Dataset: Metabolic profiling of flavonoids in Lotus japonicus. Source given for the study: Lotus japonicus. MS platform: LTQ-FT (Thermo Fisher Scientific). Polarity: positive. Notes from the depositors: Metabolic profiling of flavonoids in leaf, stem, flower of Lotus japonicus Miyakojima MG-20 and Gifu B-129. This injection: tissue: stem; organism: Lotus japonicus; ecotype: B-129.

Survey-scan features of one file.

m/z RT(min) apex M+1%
965.1947 39.41 1.3e4 -
249.2057 39.43 2.0e4 -
1254.6189 39.43 1.1e4 -
235.1803 39.44 2.8e4 21
308.0004 39.44 2.2e4 -
935.1843 39.44 1.0e4 -
764.3119 39.44 1.0e4 41
617.2777 39.44 8.5e3 -
1077.1806 39.46 2.4e4 50
813.0954 39.48 3.5e4 46
501.0915 39.48 2.9e4 20
797.1231 39.48 2.7e4 36
825.0850 39.48 1.3e4 -
1253.6140 39.48 1.3e4 -
539.0944 39.48 1.3e4 -
250.5502 39.48 1.2e4 23
317.0613 39.48 1.2e4 -
250.5509 39.48 1.1e4 27
1275.2336 39.49 3.1e4 69
976.2023 39.49 2.3e4 87
489.2669 39.49 1.7e4 74
517.0740 39.49 1.3e4 -
490.1078 39.49 1.3e4 33
240.0589 39.49 1.1e4 -
489.6061 39.51 2.7e4 37
737.1470 39.51 2.0e4 70
894.4172 39.51 1.1e4 -
1019.1420 39.52 3.4e4 53
235.1803 39.52 2.6e4 -
271.1877 39.52 2.4e4 -
479.1293 39.52 2.1e4 -
1087.3900 39.52 1.8e4 69
249.2058 39.52 1.7e4 24
467.2848 39.52 1.4e4 -
877.3903 39.52 1.1e4 40
1023.1376 39.52 1.1e4 68
309.9975 39.54 1.8e4 -
498.0915 39.54 1.5e4 39
961.1964 39.54 1.2e4 60
899.3716 39.54 9.7e3 -
